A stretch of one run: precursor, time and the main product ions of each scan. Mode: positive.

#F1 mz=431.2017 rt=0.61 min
{m/z = 119.0853 i = 999; m/z = 133.0647 i = 922; m/z = 135.0796 i = 477; m/z = 120.0866 i = 418; m/z = 418.2127 i = 183; m/z = 414.2024 i = 162; m/z = 415.2101 i = 156; m/z = 117.0716 i = 107; m/z = 147.0799 i = 96; m/z = 418.2277 i = 81}

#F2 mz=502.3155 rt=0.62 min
{m/z = 88.1133 i = 999; m/z = 502.3159 i = 968; m/z = 460.2678 i = 672; m/z = 473.2638 i = 650; m/z = 415.2108 i = 441; m/z = 417.2172 i = 88; m/z = 281.1382 i = 53}

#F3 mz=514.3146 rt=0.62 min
{m/z = 502.3130 i = 999; m/z = 460.2688 i = 357; m/z = 473.2623 i = 341; m/z = 415.2103 i = 294; m/z = 514.3129 i = 101; m/z = 417.2191 i = 55}

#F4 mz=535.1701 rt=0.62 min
{m/z = 502.3139 i = 999; m/z = 453.1658 i = 998; m/z = 473.2646 i = 439; m/z = 516.3287 i = 398; m/z = 460.2661 i = 380; m/z = 415.2126 i = 315; m/z = 514.3102 i = 122; m/z = 514.1807 i = 115; m/z = 535.1630 i = 75; m/z = 417.2129 i = 60}

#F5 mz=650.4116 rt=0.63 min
{m/z = 616.4628 i = 999; m/z = 453.1670 i = 933; m/z = 502.3147 i = 668; m/z = 219.1744 i = 302; m/z = 473.2649 i = 300; m/z = 415.2093 i = 283; m/z = 460.2670 i = 270; m/z = 516.3321 i = 227; m/z = 599.4354 i = 201; m/z = 514.3149 i = 136}

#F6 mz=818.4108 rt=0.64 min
{m/z = 415.2105 i = 999; m/z = 432.2366 i = 546; m/z = 616.4612 i = 250; m/z = 387.1798 i = 208; m/z = 453.1662 i = 201; m/z = 502.3147 i = 164; m/z = 818.4091 i = 162; m/z = 650.4034 i = 152; m/z = 119.0850 i = 146; m/z = 404.2063 i = 113}

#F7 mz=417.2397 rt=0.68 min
{m/z = 119.0852 i = 999; m/z = 120.0887 i = 692; m/z = 121.0920 i = 204; m/z = 135.0795 i = 105; m/z = 136.0831 i = 70; m/z = 117.0695 i = 34; m/z = 283.1424 i = 31}

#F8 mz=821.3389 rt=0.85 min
{m/z = 453.1671 i = 999; m/z = 437.1929 i = 220; m/z = 407.1393 i = 138; m/z = 407.1819 i = 132}

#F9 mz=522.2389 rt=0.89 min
{m/z = 449.1487 i = 999; m/z = 393.0855 i = 339; m/z = 453.1667 i = 206; m/z = 522.2378 i = 115; m/z = 337.0228 i = 87; m/z = 447.2047 i = 79; m/z = 260.9919 i = 41}

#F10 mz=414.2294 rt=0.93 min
{m/z = 397.1993 i = 999; m/z = 119.0853 i = 857; m/z = 414.2317 i = 698; m/z = 263.1273 i = 316; m/z = 135.0795 i = 278; m/z = 133.0641 i = 82; m/z = 313.1189 i = 79; m/z = 369.1814 i = 77; m/z = 247.1321 i = 55; m/z = 217.1219 i = 39}

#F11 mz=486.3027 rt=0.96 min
{m/z = 451.1617 i = 999; m/z = 486.2991 i = 891; m/z = 451.2114 i = 476; m/z = 395.1009 i = 411; m/z = 88.1128 i = 305; m/z = 331.1306 i = 256; m/z = 415.3562 i = 246; m/z = 434.1790 i = 217; m/z = 433.3621 i = 193; m/z = 451.3711 i = 166}

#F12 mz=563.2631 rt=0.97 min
{m/z = 486.2968 i = 999; m/z = 563.2651 i = 748; m/z = 451.1611 i = 460; m/z = 451.2097 i = 273; m/z = 59.0629 i = 269; m/z = 415.3578 i = 230; m/z = 395.0963 i = 182; m/z = 433.3628 i = 179; m/z = 469.3815 i = 175; m/z = 451.3753 i = 157}

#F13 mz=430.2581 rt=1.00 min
{m/z = 133.0639 i = 999; m/z = 251.1268 i = 449; m/z = 430.2563 i = 267; m/z = 337.2142 i = 137; m/z = 409.3187 i = 110; m/z = 426.3419 i = 104; m/z = 385.1975 i = 64; m/z = 302.2166 i = 60; m/z = 413.1957 i = 59; m/z = 426.1561 i = 34}

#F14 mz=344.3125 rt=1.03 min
{m/z = 327.0786 i = 999; m/z = 327.1661 i = 146; m/z = 153.0715 i = 134; m/z = 327.3116 i = 83; m/z = 152.0632 i = 43; m/z = 131.0831 i = 42; m/z = 164.0766 i = 35; m/z = 299.2553 i = 32}

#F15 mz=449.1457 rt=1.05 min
{m/z = 444.2544 i = 999; m/z = 449.1516 i = 296; m/z = 399.2121 i = 240; m/z = 393.0864 i = 235; m/z = 327.0774 i = 211; m/z = 427.2102 i = 200; m/z = 343.1271 i = 171; m/z = 399.1939 i = 168; m/z = 344.3160 i = 121; m/z = 337.0237 i = 119}

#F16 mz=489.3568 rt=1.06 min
{m/z = 489.3516 i = 999; m/z = 444.2531 i = 540; m/z = 449.1483 i = 324; m/z = 393.0851 i = 254; m/z = 337.0234 i = 180; m/z = 399.2098 i = 135; m/z = 449.2475 i = 109; m/z = 449.3251 i = 98; m/z = 399.1902 i = 96; m/z = 427.2112 i = 82}

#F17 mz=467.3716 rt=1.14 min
{m/z = 397.2004 i = 999; m/z = 263.1271 i = 354; m/z = 442.2573 i = 219; m/z = 207.1012 i = 86}

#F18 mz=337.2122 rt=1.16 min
{m/z = 149.0235 i = 999; m/z = 59.0618 i = 541; m/z = 321.2353 i = 483; m/z = 324.2147 i = 190; m/z = 321.2534 i = 175; m/z = 133.0645 i = 169; m/z = 191.0657 i = 146; m/z = 337.2097 i = 134; m/z = 321.1889 i = 117; m/z = 59.0767 i = 94}

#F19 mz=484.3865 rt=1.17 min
{m/z = 397.1978 i = 999; m/z = 419.1817 i = 300; m/z = 263.1259 i = 259; m/z = 207.1012 i = 117; m/z = 484.3820 i = 100; m/z = 321.2381 i = 99; m/z = 467.3709 i = 85; m/z = 135.0812 i = 72; m/z = 431.3505 i = 66; m/z = 88.1130 i = 50}

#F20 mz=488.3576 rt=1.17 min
{m/z = 397.1991 i = 999; m/z = 419.1847 i = 414; m/z = 263.1255 i = 270; m/z = 484.3846 i = 170; m/z = 133.0652 i = 148; m/z = 488.3573 i = 144; m/z = 467.3729 i = 143; m/z = 207.1002 i = 124; m/z = 415.2116 i = 105; m/z = 449.3595 i = 103}

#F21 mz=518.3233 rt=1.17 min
{m/z = 518.3194 i = 999; m/z = 397.1991 i = 506; m/z = 184.0725 i = 332; m/z = 419.1793 i = 249; m/z = 263.1255 i = 155; m/z = 488.2933 i = 137; m/z = 484.3833 i = 130; m/z = 467.3633 i = 123; m/z = 488.3539 i = 116; m/z = 133.0647 i = 83}

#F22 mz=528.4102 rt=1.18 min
{m/z = 518.3226 i = 999; m/z = 397.1994 i = 400; m/z = 184.0724 i = 375; m/z = 419.1810 i = 182; m/z = 528.4085 i = 150; m/z = 488.3557 i = 110; m/z = 511.3882 i = 105; m/z = 484.3805 i = 103; m/z = 500.3156 i = 96; m/z = 263.1296 i = 79}

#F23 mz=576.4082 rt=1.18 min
{m/z = 518.3210 i = 999; m/z = 397.2007 i = 389; m/z = 576.4114 i = 356; m/z = 528.4053 i = 210; m/z = 184.0736 i = 180; m/z = 419.1838 i = 149; m/z = 511.3866 i = 95; m/z = 488.2943 i = 81; m/z = 493.3866 i = 79; m/z = 475.3790 i = 73}

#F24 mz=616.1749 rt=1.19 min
{m/z = 616.1732 i = 999; m/z = 518.3216 i = 595; m/z = 576.4083 i = 360; m/z = 528.4106 i = 198; m/z = 397.2018 i = 179; m/z = 557.1602 i = 107; m/z = 559.3799 i = 95; m/z = 511.3895 i = 91; m/z = 419.1803 i = 86; m/z = 576.3104 i = 56}

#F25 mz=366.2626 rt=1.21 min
{m/z = 318.3005 i = 999; m/z = 88.1114 i = 689; m/z = 256.2635 i = 620; m/z = 185.1485 i = 263; m/z = 206.9924 i = 139; m/z = 153.1317 i = 119; m/z = 205.1179 i = 104; m/z = 196.9334 i = 102; m/z = 181.0293 i = 97; m/z = 213.1804 i = 70}

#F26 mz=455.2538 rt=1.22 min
{m/z = 59.0623 i = 999; m/z = 455.2486 i = 270; m/z = 440.3564 i = 198; m/z = 318.2989 i = 185; m/z = 119.0863 i = 46; m/z = 423.3456 i = 44; m/z = 283.1781 i = 39; m/z = 437.3616 i = 32; m/z = 366.3005 i = 32}

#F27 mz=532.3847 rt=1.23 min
{m/z = 520.3384 i = 999; m/z = 184.0727 i = 576; m/z = 502.3277 i = 43}

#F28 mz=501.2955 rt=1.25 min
{m/z = 59.0625 i = 999; m/z = 460.2672 i = 947; m/z = 496.3284 i = 862; m/z = 501.2922 i = 773; m/z = 249.1113 i = 755; m/z = 415.2085 i = 573; m/z = 231.1001 i = 203; m/z = 309.1691 i = 190; m/z = 184.0728 i = 178; m/z = 425.2293 i = 153}

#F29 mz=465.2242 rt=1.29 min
{m/z = 274.2746 i = 999; m/z = 465.2245 i = 563; m/z = 397.1997 i = 420; m/z = 405.1648 i = 269; m/z = 263.1280 i = 147; m/z = 261.1633 i = 110; m/z = 442.2540 i = 101; m/z = 135.0790 i = 96; m/z = 256.2624 i = 91; m/z = 133.0627 i = 90}

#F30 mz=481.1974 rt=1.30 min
{m/z = 274.2745 i = 999; m/z = 465.2240 i = 983; m/z = 481.1978 i = 636; m/z = 397.1963 i = 333; m/z = 405.1703 i = 321; m/z = 442.2573 i = 138; m/z = 263.1270 i = 100; m/z = 133.0639 i = 78; m/z = 207.1014 i = 63; m/z = 231.0997 i = 47}

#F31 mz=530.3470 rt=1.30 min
{m/z = 494.3216 i = 999; m/z = 184.0724 i = 418; m/z = 481.1982 i = 122; m/z = 465.2245 i = 121; m/z = 274.2740 i = 120; m/z = 476.3131 i = 102; m/z = 405.1649 i = 49; m/z = 397.2014 i = 45; m/z = 299.2574 i = 36}

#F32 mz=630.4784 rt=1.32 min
{m/z = 582.2927 i = 999; m/z = 566.3196 i = 583; m/z = 558.2931 i = 505; m/z = 630.4775 i = 323; m/z = 507.2454 i = 279; m/z = 494.3212 i = 239; m/z = 523.2228 i = 196; m/z = 499.2162 i = 81; m/z = 133.0848 i = 44; m/z = 459.2800 i = 41}

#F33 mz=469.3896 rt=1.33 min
{m/z = 371.1971 i = 999; m/z = 424.3398 i = 994; m/z = 159.0209 i = 280; m/z = 215.0801 i = 87; m/z = 407.3369 i = 80; m/z = 469.3831 i = 64; m/z = 239.1488 i = 61; m/z = 424.2770 i = 61; m/z = 147.1174 i = 60; m/z = 135.1208 i = 58}

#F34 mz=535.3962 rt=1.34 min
{m/z = 522.3419 i = 999; m/z = 482.3197 i = 180; m/z = 526.2917 i = 140; m/z = 184.0717 i = 134; m/z = 526.3459 i = 117; m/z = 478.2971 i = 87; m/z = 535.3938 i = 87; m/z = 504.3331 i = 74; m/z = 337.2736 i = 68; m/z = 185.0764 i = 60}

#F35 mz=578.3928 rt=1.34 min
{m/z = 522.3430 i = 999; m/z = 520.3377 i = 893; m/z = 184.0722 i = 227; m/z = 535.3959 i = 141; m/z = 482.3185 i = 135; m/z = 526.2894 i = 114; m/z = 504.3331 i = 108; m/z = 578.3911 i = 101; m/z = 526.3469 i = 91; m/z = 337.2712 i = 75}

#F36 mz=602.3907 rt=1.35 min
{m/z = 520.3371 i = 999; m/z = 522.3433 i = 650; m/z = 544.3368 i = 216; m/z = 184.0727 i = 216; m/z = 578.3941 i = 110; m/z = 482.3200 i = 105; m/z = 526.2899 i = 102; m/z = 535.3975 i = 97; m/z = 451.1659 i = 72; m/z = 504.3352 i = 60}

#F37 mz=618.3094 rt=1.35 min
{m/z = 520.3369 i = 999; m/z = 522.3422 i = 747; m/z = 618.3032 i = 534; m/z = 544.3352 i = 357; m/z = 184.0725 i = 215; m/z = 578.3869 i = 155; m/z = 482.3195 i = 132; m/z = 558.2834 i = 127; m/z = 535.3925 i = 118; m/z = 602.3281 i = 114}

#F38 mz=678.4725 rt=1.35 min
{m/z = 520.3365 i = 999; m/z = 618.3077 i = 939; m/z = 522.3438 i = 739; m/z = 678.4736 i = 605; m/z = 544.3353 i = 433; m/z = 618.1798 i = 234; m/z = 184.0721 i = 220; m/z = 578.3960 i = 169; m/z = 535.4020 i = 163; m/z = 558.2875 i = 152}

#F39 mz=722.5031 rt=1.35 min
{m/z = 618.3055 i = 999; m/z = 520.3380 i = 966; m/z = 722.5021 i = 725; m/z = 678.4765 i = 711; m/z = 522.3442 i = 642; m/z = 544.3365 i = 368; m/z = 558.2803 i = 204; m/z = 618.1853 i = 173; m/z = 482.3272 i = 164; m/z = 578.3991 i = 138}

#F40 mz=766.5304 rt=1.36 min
{m/z = 618.3044 i = 999; m/z = 520.3365 i = 983; m/z = 722.5005 i = 889; m/z = 678.4718 i = 823; m/z = 522.3439 i = 683; m/z = 766.5224 i = 611; m/z = 544.3339 i = 440; m/z = 558.2852 i = 255; m/z = 661.4559 i = 176; m/z = 482.3207 i = 153}

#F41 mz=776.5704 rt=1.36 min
{m/z = 776.5707 i = 999; m/z = 520.3381 i = 262; m/z = 618.3060 i = 254; m/z = 766.5250 i = 246; m/z = 678.4783 i = 233; m/z = 722.5045 i = 218; m/z = 522.3428 i = 192; m/z = 544.3356 i = 143; m/z = 133.0852 i = 101; m/z = 591.3605 i = 92}

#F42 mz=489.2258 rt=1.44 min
{m/z = 489.2269 i = 999; m/z = 59.0623 i = 443; m/z = 133.0642 i = 424; m/z = 249.1104 i = 376; m/z = 250.1150 i = 365; m/z = 134.0676 i = 214; m/z = 472.2751 i = 194; m/z = 416.2134 i = 188; m/z = 310.1723 i = 124; m/z = 135.0799 i = 93}

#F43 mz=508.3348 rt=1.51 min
{m/z = 478.2909 i = 999; m/z = 508.3420 i = 756; m/z = 414.3332 i = 677; m/z = 337.2738 i = 644; m/z = 469.3902 i = 372; m/z = 184.0736 i = 283; m/z = 460.2814 i = 283; m/z = 431.1764 i = 274; m/z = 415.3563 i = 241; m/z = 469.3332 i = 166}

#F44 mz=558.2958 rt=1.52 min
{m/z = 542.3207 i = 999; m/z = 483.2455 i = 519; m/z = 518.3188 i = 320; m/z = 558.2957 i = 260; m/z = 534.2922 i = 184; m/z = 459.2482 i = 105; m/z = 478.2907 i = 54; m/z = 508.3390 i = 52; m/z = 337.2705 i = 47; m/z = 499.2159 i = 46}

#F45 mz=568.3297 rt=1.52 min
{m/z = 542.3210 i = 999; m/z = 568.3326 i = 682; m/z = 483.2481 i = 434; m/z = 558.2961 i = 365; m/z = 518.3187 i = 277; m/z = 566.3171 i = 231; m/z = 534.2947 i = 221; m/z = 509.2588 i = 203; m/z = 558.4436 i = 131; m/z = 508.3389 i = 91}

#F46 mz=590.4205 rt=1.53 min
{m/z = 568.3352 i = 999; m/z = 542.3203 i = 918; m/z = 509.2635 i = 559; m/z = 483.2467 i = 526; m/z = 558.2946 i = 386; m/z = 518.3177 i = 364; m/z = 590.4236 i = 280; m/z = 566.3202 i = 245; m/z = 534.2923 i = 216; m/z = 558.4449 i = 139}

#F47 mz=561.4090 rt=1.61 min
{m/z = 556.4396 i = 999; m/z = 371.2266 i = 276; m/z = 521.4176 i = 67; m/z = 539.4161 i = 60}

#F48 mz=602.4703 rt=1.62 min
{m/z = 561.3966 i = 999; m/z = 602.4717 i = 316; m/z = 556.4394 i = 263; m/z = 371.2259 i = 58; m/z = 417.2589 i = 42; m/z = 416.2567 i = 34}

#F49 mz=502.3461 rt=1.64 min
{m/z = 496.3371 i = 999; m/z = 184.0721 i = 942; m/z = 499.3446 i = 543; m/z = 478.3264 i = 284; m/z = 502.3480 i = 182; m/z = 313.2730 i = 142; m/z = 443.2701 i = 80; m/z = 186.0779 i = 71; m/z = 185.0760 i = 70; m/z = 481.3324 i = 41}

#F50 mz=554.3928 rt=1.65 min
{m/z = 496.3383 i = 999; m/z = 546.3534 i = 835; m/z = 184.0724 i = 307; m/z = 554.3907 i = 91; m/z = 512.4135 i = 73; m/z = 517.3686 i = 71; m/z = 528.3439 i = 62; m/z = 478.3275 i = 47; m/z = 533.3438 i = 35}

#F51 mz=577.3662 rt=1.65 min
{m/z = 496.3385 i = 999; m/z = 546.3545 i = 447; m/z = 577.3685 i = 208; m/z = 184.0726 i = 184; m/z = 478.3284 i = 78; m/z = 554.3927 i = 77; m/z = 517.3712 i = 43; m/z = 512.4131 i = 41; m/z = 528.3420 i = 40; m/z = 533.3495 i = 31}

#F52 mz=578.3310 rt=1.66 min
{m/z = 496.3364 i = 999; m/z = 546.3505 i = 454; m/z = 184.0721 i = 97; m/z = 578.3348 i = 64; m/z = 554.3879 i = 64; m/z = 478.3306 i = 62; m/z = 517.3661 i = 60; m/z = 512.4130 i = 57; m/z = 533.3376 i = 33; m/z = 528.3398 i = 31}

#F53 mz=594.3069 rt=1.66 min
{m/z = 496.3383 i = 999; m/z = 594.3072 i = 819; m/z = 546.3533 i = 519; m/z = 577.3683 i = 413; m/z = 578.3692 i = 196; m/z = 578.3323 i = 184; m/z = 184.0733 i = 159; m/z = 554.3874 i = 84; m/z = 478.3264 i = 72; m/z = 534.2889 i = 61}

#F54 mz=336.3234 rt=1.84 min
{m/z = 151.0966 i = 999; m/z = 89.0612 i = 252; m/z = 319.2812 i = 120; m/z = 133.0840 i = 113; m/z = 59.0643 i = 60; m/z = 191.0259 i = 41; m/z = 119.0869 i = 32; m/z = 71.0824 i = 31}

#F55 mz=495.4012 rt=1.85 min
{m/z = 468.3862 i = 999; m/z = 283.1729 i = 855; m/z = 151.0956 i = 439; m/z = 451.3651 i = 230; m/z = 133.0848 i = 214; m/z = 319.2864 i = 186; m/z = 177.1112 i = 128; m/z = 336.3206 i = 95; m/z = 195.1246 i = 48; m/z = 336.2979 i = 39}

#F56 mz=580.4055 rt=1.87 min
{m/z = 522.3526 i = 999; m/z = 544.3344 i = 988; m/z = 485.2620 i = 495; m/z = 184.0721 i = 206; m/z = 549.2820 i = 158; m/z = 580.4055 i = 91; m/z = 504.3423 i = 54; m/z = 339.2878 i = 41}

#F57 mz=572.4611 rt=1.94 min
{m/z = 572.4609 i = 999; m/z = 435.1682 i = 787; m/z = 229.0018 i = 244; m/z = 491.2303 i = 213; m/z = 373.2318 i = 194; m/z = 372.2307 i = 157; m/z = 184.0725 i = 146; m/z = 536.2887 i = 125; m/z = 133.0855 i = 86; m/z = 183.0407 i = 84}

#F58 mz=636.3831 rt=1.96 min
{m/z = 614.4822 i = 999; m/z = 415.2530 i = 251; m/z = 184.0719 i = 55; m/z = 597.4525 i = 35}

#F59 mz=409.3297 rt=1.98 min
{m/z = 376.3159 i = 999; m/z = 383.3296 i = 519; m/z = 409.3266 i = 146; m/z = 383.2846 i = 37}

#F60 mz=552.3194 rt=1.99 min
{m/z = 376.3167 i = 999; m/z = 435.1669 i = 561; m/z = 383.3287 i = 437; m/z = 409.3293 i = 344; m/z = 229.0018 i = 310; m/z = 165.0294 i = 200; m/z = 183.0412 i = 144; m/z = 455.1339 i = 106; m/z = 511.1916 i = 83; m/z = 119.0821 i = 49}

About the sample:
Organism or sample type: Homo sapiens
This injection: material: plasma
Project: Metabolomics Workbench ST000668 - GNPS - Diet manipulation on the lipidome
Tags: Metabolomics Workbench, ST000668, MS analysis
